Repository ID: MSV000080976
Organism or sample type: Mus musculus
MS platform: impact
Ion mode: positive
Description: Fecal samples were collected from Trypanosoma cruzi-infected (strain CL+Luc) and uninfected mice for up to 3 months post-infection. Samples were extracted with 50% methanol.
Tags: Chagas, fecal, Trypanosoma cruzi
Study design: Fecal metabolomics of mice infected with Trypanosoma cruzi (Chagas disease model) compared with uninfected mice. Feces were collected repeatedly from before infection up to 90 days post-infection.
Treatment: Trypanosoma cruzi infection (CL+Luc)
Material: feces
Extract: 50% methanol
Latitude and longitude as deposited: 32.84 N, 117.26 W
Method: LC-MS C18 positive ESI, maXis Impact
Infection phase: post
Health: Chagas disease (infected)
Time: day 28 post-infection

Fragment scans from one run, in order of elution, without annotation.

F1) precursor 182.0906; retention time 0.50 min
77.0444 = 4
84.0866 = 3
91.0594 = 100
92.0630 = 7
95.0544 = 44
96.0566 = 3
103.0592 = 3
105.0495 = 16
107.0536 = 19
109.0699 = 5
113.0127 = 3
118.0699 = 7
119.0539 = 62
120.0581 = 4
123.0486 = 48
124.0517 = 3
131.0236 = 6
136.0802 = 63
137.0819 = 3
147.0481 = 7
149.0331 = 5
165.0592 = 3

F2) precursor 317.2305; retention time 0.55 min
70.0699 = 5
72.0872 = 12
84.0856 = 19
86.1017 = 41
104.1114 = 8
110.0764 = 45
123.0476 = 9
129.1068 = 27
130.0544 = 8
130.0904 = 26
132.1054 = 7
136.0807 = 36
137.0505 = 100
137.0790 = 5
138.0565 = 5
141.1055 = 7
143.1222 = 45
147.0509 = 5
147.0808 = 7
147.1171 = 22
148.0453 = 6
148.0649 = 9
156.9869 = 8
158.0925 = 8
165.0585 = 30
173.0366 = 5
174.9958 = 7
182.0858 = 27
184.0677 = 56
186.0630 = 5
193.0063 = 19
201.0285 = 7
204.1371 = 9
219.0383 = 8
246.1227 = 5
272.1019 = 5

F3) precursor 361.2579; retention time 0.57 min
70.0718 = 9
84.0530 = 6
84.0861 = 19
86.1017 = 20
101.0756 = 17
116.0746 = 12
119.0533 = 10
123.0489 = 22
129.1064 = 22
130.0546 = 17
130.0907 = 49
133.0643 = 7
136.0796 = 100
137.0734 = 7
142.1244 = 8
143.1199 = 8
147.0492 = 23
147.1175 = 59
153.0410 = 7
155.1212 = 6
157.1366 = 13
165.0587 = 70
166.0622 = 7
169.1395 = 8
175.1230 = 22
182.0848 = 79
183.0867 = 9
184.0592 = 8
185.0614 = 6
187.1148 = 6
187.1474 = 83
201.1267 = 8
215.1380 = 6
230.1565 = 8
260.2000 = 11
359.2440 = 16

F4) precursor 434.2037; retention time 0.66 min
72.0861 = 24
84.0865 = 24
86.1032 = 29
110.0762 = 24
127.0922 = 40
129.1069 = 65
130.0566 = 15
130.0921 = 52
137.0501 = 15
143.1228 = 30
147.1171 = 52
148.0635 = 14
158.0967 = 16
159.0609 = 22
169.1018 = 100
170.1014 = 17
175.1204 = 21
183.1187 = 22
201.0707 = 65
201.1246 = 15
218.0986 = 18
235.0555 = 15
240.1732 = 20
257.2012 = 25
262.1421 = 17
267.1845 = 18
272.1503 = 24
289.1709 = 19
306.1377 = 16
323.1634 = 24
324.1654 = 20
374.1686 = 20
375.1550 = 15
392.1777 = 49
416.1773 = 45
432.2473 = 25

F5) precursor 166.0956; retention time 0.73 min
79.0598 = 6
84.9655 = 3
91.0593 = 8
93.0742 = 7
95.0544 = 6
103.0589 = 66
104.0610 = 5
105.0492 = 10
118.0713 = 2
119.0765 = 2
120.0855 = 100
121.0885 = 6

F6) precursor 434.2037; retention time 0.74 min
72.0870 = 16
84.0843 = 16
86.1020 = 24
102.0597 = 16
110.0754 = 49
127.0919 = 60
129.1068 = 27
130.0921 = 27
136.0806 = 22
138.0590 = 22
143.1224 = 37
147.0818 = 24
147.1168 = 24
157.1396 = 16
159.0628 = 26
159.1206 = 21
169.1028 = 100
175.1248 = 15
187.1126 = 15
187.1478 = 20
201.0736 = 72
202.0746 = 16
226.1248 = 15
235.0617 = 24
240.1743 = 25
248.1663 = 25
257.1993 = 23
289.1731 = 16
306.1369 = 19
323.1606 = 34
374.1706 = 23
375.1624 = 20
392.1805 = 42
416.1856 = 26
417.1689 = 19
432.2456 = 18

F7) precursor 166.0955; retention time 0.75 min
77.0447 = 4
79.0602 = 4
91.0595 = 7
93.0755 = 8
95.0543 = 5
103.0592 = 73
104.0620 = 4
105.0496 = 11
107.0543 = 2
119.0769 = 2
120.0855 = 100
121.0884 = 6

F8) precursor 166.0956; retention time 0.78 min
77.0447 = 4
79.0600 = 4
91.0594 = 8
93.0752 = 7
95.0543 = 6
103.0591 = 75
104.0622 = 5
105.0496 = 12
107.0542 = 2
119.0777 = 2
120.0854 = 100
121.0883 = 7

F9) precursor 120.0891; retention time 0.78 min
77.0435 = 49
91.0585 = 42
92.0623 = 5
95.0541 = 23
102.0512 = 6
103.0589 = 100
104.0604 = 11
105.0498 = 94
118.0696 = 14

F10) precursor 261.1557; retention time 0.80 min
70.0724 = 7
74.0666 = 6
75.0344 = 5
84.0498 = 19
84.0861 = 100
85.0905 = 10
86.1019 = 88
87.1041 = 6
102.0594 = 12
102.0970 = 6
110.0766 = 14
114.0568 = 7
114.0973 = 6
118.0691 = 5
120.0858 = 11
127.0542 = 6
129.1065 = 23
130.0535 = 14
130.0922 = 30
136.0836 = 6
143.0232 = 5
147.0223 = 6
147.1172 = 18
148.0647 = 12
159.0862 = 5
166.0775 = 12
170.0853 = 10
171.0018 = 8
175.1227 = 8
187.1453 = 6
200.1293 = 5
204.1364 = 5
213.1288 = 7
246.0893 = 16
247.0927 = 8
258.1491 = 10

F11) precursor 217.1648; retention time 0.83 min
70.0720 = 13
72.0872 = 100
73.0918 = 11
84.0865 = 38
86.1021 = 32
110.0773 = 9
116.0751 = 16
118.0925 = 5
125.0769 = 6
129.1085 = 6
130.0912 = 5
141.1064 = 6
145.0197 = 6
147.0171 = 7
147.1181 = 12
171.0002 = 5
189.0137 = 6

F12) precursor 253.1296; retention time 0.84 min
84.0500 = 12
84.0869 = 47
86.1005 = 13
91.0580 = 9
95.0546 = 6
102.0598 = 9
110.0291 = 16
110.0751 = 13
113.1136 = 19
116.0772 = 5
118.0701 = 15
119.0546 = 22
120.0856 = 36
121.0706 = 8
123.0493 = 34
124.0507 = 6
129.1057 = 23
130.0907 = 41
134.0663 = 5
136.0800 = 100
137.0501 = 25
137.0842 = 6
141.1049 = 15
144.0475 = 9
147.0480 = 19
147.1172 = 16
149.0749 = 14
150.0598 = 6
161.0754 = 7
163.0577 = 5
165.0595 = 40
166.0898 = 7
175.1205 = 5
182.0851 = 23
193.0660 = 10
208.0657 = 8

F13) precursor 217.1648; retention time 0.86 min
60.0525 = 5
70.0691 = 8
72.0871 = 100
73.0877 = 7
84.0502 = 8
84.0865 = 54
86.1021 = 35
95.0539 = 5
103.0580 = 4
110.0721 = 6
111.0962 = 5
113.0675 = 5
116.0770 = 24
119.0248 = 5
120.0852 = 5
125.0749 = 10
130.0678 = 6
130.0911 = 14
132.1054 = 4
136.0788 = 4
147.1197 = 7
152.9908 = 7
170.9987 = 4
189.0126 = 5

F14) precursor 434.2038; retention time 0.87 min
84.0875 = 14
86.1016 = 19
110.0762 = 10
120.0854 = 14
127.0924 = 26
129.1068 = 24
129.1444 = 10
130.0925 = 11
137.0500 = 100
141.1066 = 11
147.0809 = 10
147.1164 = 13
159.0633 = 13
169.1015 = 98
170.1049 = 9
173.1323 = 11
183.1166 = 9
201.0730 = 73
201.1262 = 9
202.0755 = 15
218.0986 = 10
235.0631 = 16
240.1735 = 23
257.2011 = 19
272.1465 = 22
289.1702 = 19
306.1346 = 25
323.1589 = 38
374.1685 = 19
375.1653 = 10
392.1806 = 37
393.1824 = 9
406.1986 = 13
416.1830 = 20
417.1711 = 14
432.2453 = 19

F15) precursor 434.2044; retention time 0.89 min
72.0867 = 10
84.0499 = 11
84.0856 = 20
86.1017 = 12
110.0765 = 13
112.0446 = 8
112.1181 = 8
120.0859 = 18
127.0901 = 30
129.1070 = 21
130.0912 = 11
137.0512 = 43
147.1165 = 22
159.0629 = 13
169.1013 = 100
170.1041 = 9
183.1149 = 18
201.0735 = 60
203.0871 = 10
235.0606 = 13
240.1736 = 24
252.0892 = 9
257.2014 = 23
266.1035 = 10
272.1426 = 18
289.1706 = 21
304.1167 = 10
306.1355 = 20
308.2123 = 9
323.1617 = 31
374.1740 = 12
375.1649 = 9
389.1788 = 9
392.1795 = 39
416.1823 = 20
417.1723 = 11

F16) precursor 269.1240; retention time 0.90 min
84.0505 = 8
84.0860 = 15
86.1007 = 10
91.0596 = 4
92.0599 = 5
94.0693 = 4
103.0596 = 7
104.0609 = 6
110.0761 = 22
116.0796 = 4
119.0533 = 8
120.0496 = 36
120.0857 = 95
121.0871 = 6
123.0494 = 24
129.1076 = 6
130.0934 = 9
136.0469 = 5
136.0796 = 52
137.0501 = 100
138.0549 = 7
150.0591 = 25
151.0599 = 5
152.0619 = 18
153.0629 = 4
160.0800 = 8
165.0592 = 20
166.0900 = 4
198.0147 = 5
210.0995 = 4

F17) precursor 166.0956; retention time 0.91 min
77.0443 = 4
79.0600 = 5
91.0595 = 7
93.0749 = 7
95.0544 = 6
103.0591 = 76
104.0625 = 5
105.0496 = 11
107.0539 = 2
119.0772 = 2
120.0853 = 100
121.0884 = 7

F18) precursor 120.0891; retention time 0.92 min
77.0451 = 39
78.0495 = 6
91.0595 = 50
92.0645 = 6
93.0736 = 3
95.0547 = 29
96.0590 = 3
102.0513 = 8
103.0594 = 100
104.0617 = 9
105.0495 = 91
106.0538 = 4
117.0600 = 3
118.0689 = 13

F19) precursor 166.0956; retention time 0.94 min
77.0445 = 4
79.0601 = 4
91.0595 = 7
93.0748 = 7
95.0542 = 5
103.0591 = 76
104.0624 = 6
105.0495 = 11
107.0537 = 2
120.0853 = 100
121.0883 = 7

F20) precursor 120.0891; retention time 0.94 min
77.0445 = 45
91.0597 = 47
92.0643 = 4
93.0754 = 4
95.0540 = 48
102.0500 = 12
103.0591 = 100
104.0621 = 11
105.0495 = 81
106.0537 = 8
117.0626 = 5
118.0699 = 8
120.0856 = 18

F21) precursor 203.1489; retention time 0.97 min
69.0745 = 5
70.0700 = 13
72.0864 = 10
84.0865 = 18
85.0458 = 4
86.1021 = 100
87.1059 = 5
91.0607 = 7
93.0505 = 5
103.0579 = 8
112.1165 = 5
120.0847 = 15
129.1079 = 6
130.0922 = 11
132.1058 = 30
175.1242 = 8

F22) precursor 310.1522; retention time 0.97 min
70.0716 = 4
83.0660 = 10
84.0503 = 24
84.0867 = 6
102.0605 = 4
110.0748 = 6
116.0772 = 6
119.0545 = 6
120.0864 = 8
122.0754 = 4
123.0487 = 11
130.0924 = 4
136.0803 = 100
137.0808 = 7
147.1164 = 3
150.0624 = 3
159.0779 = 3
165.0599 = 28
166.0615 = 3
166.0898 = 5
182.0863 = 33
183.0843 = 5
202.0890 = 5
213.1249 = 6
220.1215 = 3
246.1317 = 8
247.1122 = 9
248.0987 = 5
256.0144 = 7
266.1908 = 3
292.1313 = 20
308.2010 = 6

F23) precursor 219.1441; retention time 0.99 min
60.0524 = 10
70.0712 = 9
72.0865 = 48
84.0869 = 14
86.1017 = 100
87.1035 = 6
91.0601 = 4
103.0590 = 11
110.0765 = 4
120.0863 = 13
128.1116 = 5
130.0704 = 9
130.0921 = 5
132.0533 = 5
132.1062 = 31
136.0805 = 7
146.0671 = 4
148.0779 = 4
158.0659 = 5
173.1331 = 10
175.1181 = 4
202.0987 = 6
203.0846 = 5

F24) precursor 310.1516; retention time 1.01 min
70.0719 = 6
83.0664 = 12
84.0501 = 27
84.0863 = 6
86.1008 = 13
91.0618 = 5
101.0768 = 6
102.0582 = 9
110.0760 = 5
119.0539 = 6
120.0851 = 27
121.0329 = 9
122.0767 = 7
123.0484 = 18
129.1065 = 5
130.0531 = 5
130.0920 = 12
136.0806 = 100
137.0826 = 12
143.1226 = 6
147.0479 = 7
151.0427 = 6
156.0807 = 5
165.0586 = 27
166.0624 = 12
175.1205 = 8
182.0833 = 35
202.0872 = 13
213.1250 = 12
221.1695 = 5
228.0997 = 6
246.1272 = 5
247.1090 = 9
265.0666 = 5
292.1333 = 14
308.2014 = 8

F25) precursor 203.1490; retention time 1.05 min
69.0758 = 7
72.0861 = 5
77.0435 = 4
84.0879 = 12
86.1018 = 100
87.1037 = 6
102.0594 = 4
110.0768 = 9
120.0856 = 7
130.0722 = 4
132.1054 = 24
146.0664 = 5

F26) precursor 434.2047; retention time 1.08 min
72.0871 = 10
84.0873 = 11
112.0437 = 13
112.1157 = 8
127.0915 = 45
129.1434 = 8
141.1049 = 6
150.0087 = 6
151.0910 = 6
153.1078 = 7
159.0628 = 19
169.1010 = 100
170.1020 = 13
173.0788 = 6
183.1146 = 15
201.0730 = 74
202.0732 = 13
203.0712 = 6
215.0910 = 6
235.0608 = 19
240.1746 = 21
246.1305 = 6
257.2014 = 22
272.1473 = 23
289.1719 = 22
304.1195 = 9
305.1267 = 6
306.1322 = 20
323.1582 = 31
347.1587 = 9
374.1689 = 17
375.1591 = 7
392.1812 = 55
393.1836 = 10
416.1784 = 25
417.1681 = 12

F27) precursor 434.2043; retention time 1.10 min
72.0873 = 10
112.0443 = 8
112.1163 = 7
127.0910 = 40
129.1428 = 7
150.0078 = 7
151.0903 = 8
159.0636 = 20
169.1013 = 100
170.1045 = 11
183.1171 = 12
193.0505 = 6
198.1653 = 7
201.0731 = 68
202.0783 = 7
215.0883 = 8
222.1650 = 6
235.0614 = 13
240.1739 = 14
257.2008 = 18
266.1018 = 7
267.1837 = 8
272.1455 = 20
289.1719 = 16
304.1189 = 13
306.1310 = 19
323.1598 = 32
347.1611 = 9
374.1706 = 18
375.1588 = 8
389.1726 = 7
392.1801 = 39
393.1830 = 8
406.1974 = 7
416.1812 = 16
417.1698 = 7

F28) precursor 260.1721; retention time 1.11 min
74.0688 = 3
83.0658 = 35
84.0500 = 100
84.0861 = 18
85.0318 = 4
85.0534 = 7
86.1020 = 72
87.1056 = 7
101.0764 = 10
110.0747 = 6
112.0436 = 4
114.0608 = 4
129.0693 = 21
129.1088 = 7
130.0893 = 8
132.1066 = 41
136.0807 = 7
141.0688 = 5
143.1229 = 7
147.1160 = 4
152.1127 = 6
175.1231 = 5
180.1076 = 5
196.1496 = 18
197.1329 = 46
198.1193 = 5
242.1537 = 44
243.1379 = 6

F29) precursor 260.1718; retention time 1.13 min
83.0661 = 48
84.0499 = 100
84.0875 = 10
85.0533 = 6
86.1017 = 82
87.1064 = 4
101.0778 = 9
107.0570 = 4
110.0764 = 4
113.0783 = 4
120.0837 = 3
122.0630 = 3
129.0702 = 16
129.1067 = 9
130.0906 = 10
132.1071 = 50
134.0625 = 3
136.0851 = 4
143.1214 = 4
147.1165 = 6
152.1116 = 7
175.1181 = 4
196.1473 = 19
197.1324 = 39
198.1179 = 6
242.1269 = 4
242.1540 = 54
243.1485 = 7

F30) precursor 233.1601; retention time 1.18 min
70.0719 = 7
72.0853 = 5
74.0663 = 71
84.0501 = 5
84.0864 = 16
86.1020 = 100
110.0755 = 10
120.0868 = 9
126.1319 = 4
130.0702 = 3
130.0915 = 7
132.1067 = 39
133.1130 = 3
136.0805 = 7
142.1271 = 14
143.1273 = 7
147.1171 = 4
169.1368 = 7
176.0792 = 4
186.0808 = 5
187.1485 = 18
188.0943 = 4

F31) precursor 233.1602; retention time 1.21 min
69.0759 = 3
72.0871 = 5
74.0664 = 100
84.0512 = 6
84.0863 = 14
86.1019 = 78
87.1039 = 4
92.0650 = 3
101.0762 = 4
110.0761 = 7
120.0862 = 7
126.1319 = 3
129.1070 = 4
130.0708 = 3
130.0893 = 5
132.0157 = 5
132.1064 = 43
136.0870 = 4
142.1261 = 16
143.1234 = 4
147.1176 = 5
157.0757 = 3
169.1368 = 8
175.1265 = 3
187.1481 = 19
215.1435 = 4

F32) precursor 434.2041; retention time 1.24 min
72.0868 = 9
84.0861 = 6
112.0440 = 10
112.1170 = 7
127.0910 = 44
129.1427 = 6
146.1698 = 6
151.0910 = 8
159.0626 = 21
169.1009 = 100
170.1029 = 9
183.1171 = 15
198.1641 = 8
201.0731 = 73
202.0757 = 9
215.0890 = 7
218.0980 = 7
235.0595 = 19
239.1890 = 7
240.1745 = 19
246.1306 = 6
257.2003 = 20
266.1020 = 8
267.1845 = 9
272.1453 = 17
289.1733 = 15
304.1171 = 11
306.1341 = 19
323.1593 = 42
347.1585 = 10
374.1698 = 18
375.1577 = 10
392.1814 = 45
393.1827 = 9
416.1811 = 21
417.1672 = 10

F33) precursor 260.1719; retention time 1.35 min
70.0715 = 2
83.0657 = 10
84.0498 = 100
84.0865 = 8
85.0330 = 3
85.0541 = 4
86.1016 = 53
87.1046 = 4
91.0602 = 2
101.0761 = 6
102.0607 = 16
103.0623 = 3
110.0757 = 3
119.0536 = 3
120.0872 = 7
129.0708 = 4
129.1086 = 4
130.0576 = 2
130.0919 = 7
132.1071 = 37
136.0808 = 2
141.0695 = 4
142.0561 = 3
143.1219 = 8
147.1156 = 5
152.1115 = 3
158.1007 = 3
175.1237 = 2
196.1438 = 3
197.1319 = 15
198.1132 = 3
198.1390 = 4
242.1532 = 11
243.1354 = 4

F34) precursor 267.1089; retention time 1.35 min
70.0699 = 3
84.0505 = 4
84.0864 = 12
86.1015 = 7
92.0531 = 3
95.0546 = 4
110.0751 = 6
120.0490 = 100
120.0858 = 6
121.0514 = 6
123.0490 = 27
129.1083 = 4
130.0894 = 6
143.1221 = 4
165.0594 = 3
175.0888 = 2
188.0269 = 3
201.1273 = 3
221.1673 = 4

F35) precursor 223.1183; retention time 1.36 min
84.0881 = 17
91.0593 = 10
95.0548 = 9
103.0594 = 27
107.0550 = 6
120.0854 = 100
121.0887 = 13
123.0485 = 6
129.1052 = 7
130.0697 = 15
132.0462 = 8
132.0846 = 15
134.0656 = 9
158.0977 = 7
163.0642 = 5
170.0674 = 7
178.0511 = 8
185.0849 = 6

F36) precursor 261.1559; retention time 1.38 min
72.0878 = 4
83.0654 = 7
84.0502 = 100
84.0861 = 15
85.0347 = 5
86.1025 = 71
98.0639 = 3
101.0751 = 4
102.0606 = 18
110.0757 = 4
120.0866 = 10
129.0678 = 4
129.1068 = 5
130.0689 = 4
130.0906 = 6
132.1067 = 28
136.0811 = 5
141.0686 = 4
142.0390 = 3
143.1198 = 15
144.0690 = 3
147.1171 = 4
160.0849 = 3
161.0984 = 4
175.1243 = 4
181.1075 = 3
197.1324 = 23
198.1330 = 3
225.1208 = 3
242.1528 = 4
243.1407 = 5

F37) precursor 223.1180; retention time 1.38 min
84.0859 = 12
91.0602 = 8
103.0598 = 11
105.0735 = 5
107.0541 = 9
110.0765 = 8
119.0787 = 8
120.0859 = 100
123.0477 = 6
130.0693 = 20
132.0479 = 6
132.0841 = 11
143.0776 = 5
176.1101 = 5
185.0891 = 6
206.1197 = 8

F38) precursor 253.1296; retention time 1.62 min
70.0719 = 3
84.0863 = 11
103.0581 = 4
110.0374 = 4
110.0749 = 7
119.0417 = 3
120.0849 = 76
121.0905 = 6
137.0500 = 100
138.0535 = 7
149.0641 = 6
166.0892 = 8
234.9512 = 8

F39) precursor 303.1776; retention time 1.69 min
70.0712 = 4
74.0665 = 7
84.0857 = 11
86.1016 = 30
87.0614 = 5
88.0445 = 5
107.0669 = 8
108.0735 = 17
110.0303 = 8
110.0751 = 8
120.0712 = 5
127.0541 = 7
129.1071 = 9
130.0685 = 5
130.0898 = 7
132.0848 = 10
132.1068 = 9
143.1223 = 5
146.0185 = 5
147.1148 = 6
155.1241 = 4
159.0942 = 12
159.1191 = 4
169.0662 = 4
170.0644 = 5
173.0960 = 5
185.0866 = 44
186.0933 = 100
187.0964 = 10
187.1495 = 12
189.1274 = 5
204.0338 = 7
206.0347 = 4
221.0620 = 39
223.0592 = 19
223.1124 = 11

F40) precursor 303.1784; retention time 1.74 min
84.0872 = 8
85.0904 = 5
86.1029 = 22
99.0615 = 4
107.0661 = 8
108.0739 = 16
110.0287 = 14
127.0545 = 7
129.1066 = 10
130.0690 = 5
130.0920 = 8
132.0835 = 6
132.1057 = 14
136.0804 = 4
144.0832 = 6
145.1003 = 4
146.0160 = 7
147.1155 = 9
155.0858 = 5
157.0791 = 4
157.1377 = 6
158.0947 = 4
159.0913 = 14
170.0785 = 6
173.0939 = 7
185.0870 = 36
186.0928 = 100
187.0979 = 8
202.1077 = 5
204.0354 = 9
206.0345 = 7
219.0460 = 8
221.0625 = 32
223.0604 = 14
223.1143 = 8
263.9121 = 5
